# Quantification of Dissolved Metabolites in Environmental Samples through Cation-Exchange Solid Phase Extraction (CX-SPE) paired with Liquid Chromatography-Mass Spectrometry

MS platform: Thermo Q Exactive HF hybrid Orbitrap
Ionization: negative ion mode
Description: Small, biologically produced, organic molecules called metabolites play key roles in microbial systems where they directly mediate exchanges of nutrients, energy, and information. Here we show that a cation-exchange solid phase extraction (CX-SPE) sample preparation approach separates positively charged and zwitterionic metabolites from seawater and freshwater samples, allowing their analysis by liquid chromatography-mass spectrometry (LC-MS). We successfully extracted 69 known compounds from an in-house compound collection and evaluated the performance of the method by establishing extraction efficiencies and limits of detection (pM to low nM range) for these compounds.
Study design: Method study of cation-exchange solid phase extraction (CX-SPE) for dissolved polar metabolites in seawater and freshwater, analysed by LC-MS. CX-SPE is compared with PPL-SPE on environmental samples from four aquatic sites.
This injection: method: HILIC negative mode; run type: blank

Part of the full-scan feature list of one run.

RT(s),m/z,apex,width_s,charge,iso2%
702,232.084,4.5e4,42,-,-
702,226.073,4.4e4,26,-,-
702,207.088,3.9e4,13,-,-
702,209.934,3.6e4,7,-,-
703,174.078,8.7e4,27,-,-
703,196.063,6.9e4,13,-,-
703,126.030,6.1e4,14,-,-
703,148.062,5.2e4,12,-,-
703,227.093,4.6e4,17,-,-
703,218.068,4.2e4,32,-,-
703,192.089,3.7e4,6,-,-
703,215.068,3.6e4,8,-,-
704,138.066,1.9e5,48,-,-
704,100.039,1.2e5,96,-,-
704,115.075,1.2e5,34,-,-
704,135.056,9.3e4,20,-,-
704,76.987,9.2e4,4,-,-
704,84.019,9.1e4,11,-,-
704,61.027,8.6e4,29,-,-
704,84.044,4.8e4,14,-,-
704,180.077,4.7e4,30,-,-
704,182.057,4.1e4,9,-,-
704,223.073,3.9e4,32,-,-
704,125.071,3.8e4,34,-,-
704,140.985,3.7e4,11,-,-
704,153.030,3.7e4,55,-,-
704,219.088,3.5e4,15,-,-
704,149.035,3.5e4,17,-,-
705,115.050,5.9e4,17,-,-
705,143.035,5.7e4,21,-,-
705,172.070,5.4e4,17,-,-
705,155.045,5.1e4,21,-,-
705,137.071,5.0e4,24,-,-
705,168.058,4.5e4,26,-,-
705,132.039,4.2e4,29,-,-
705,147.056,3.8e4,28,-,-
705,314.887,3.6e4,67,-,-
705,95.984,3.4e4,12,-,-
706,212.019,6.8e4,18,-,-
706,471.943,4.0e4,14,-,-
707,137.940,2.6e5,45,-,-
707,61.017,1.6e5,6,-,-
707,85.028,1.1e5,43,-,-
707,124.001,4.6e4,65,-,-
707,206.163,4.4e4,67,-,-
707,78.958,4.0e4,23,-,-
707,267.100,3.7e4,6,-,-
710,119.946,7.2e4,81,-,-
710,353.150,7.1e4,11,-,-
710,178.073,3.7e4,10,-,-
713,166.957,1.4e5,234,-,-
713,114.935,9.6e4,9,-,-
713,138.940,4.2e4,68,-,-
713,135.035,3.4e4,14,-,-
713,286.891,3.4e4,9,-,-
714,560.876,3.9e4,28,-,-
714,381.204,3.6e4,22,-,-
714,416.843,3.5e4,30,-,-
715,74.993,9.2e4,34,-,-
715,61.036,5.9e4,16,-,-
715,162.030,5.5e4,41,-,-
715,137.046,5.1e4,9,-,-
715,189.041,4.8e4,70,-,-
715,101.980,4.4e4,52,-,-
715,248.054,3.4e4,14,-,-
716,185.083,1.0e5,27,-,-
716,179.057,8.5e4,6,-,-
716,200.057,7.3e4,25,-,-
716,176.082,6.8e4,32,-,-
716,212.134,6.7e4,18,-,-
716,117.928,5.6e4,6,-,-
716,187.073,4.2e4,21,-,-
716,93.045,3.9e4,33,-,-
716,121.044,3.8e4,18,-,-
716,96.044,3.8e4,48,-,-
716,272.884,3.5e4,9,-,-
717,341.109,1.1e5,44,-,-
717,428.851,3.8e4,28,-,-
717,254.919,3.5e4,19,-,-
718,300.905,5.2e4,69,-,-
719,61.116,1.8e5,15,-,-
719,141.030,4.2e4,46,-,-
719,94.963,3.8e4,24,-,-
719,209.934,3.4e4,24,-,-
720,292.892,7.6e4,48,-,-
720,212.016,6.8e4,40,-,-
721,122.035,2.6e5,8,-,-
721,80.011,2.4e5,589,-,-
721,350.870,5.4e4,53,-,-
721,218.105,4.1e4,17,-,-
722,216.922,4.1e4,54,-,-
723,78.973,4.7e4,68,-,-
724,94.997,4.8e4,46,-,-
724,297.154,4.5e4,105,-,-
724,212.236,4.4e4,29,-,-
724,132.029,4.3e4,31,-,-
725,61.017,2.7e5,6,-,-
725,139.006,1.5e5,49,-,-
725,234.933,5.8e4,41,-,-
725,313.932,5.4e4,75,-,-
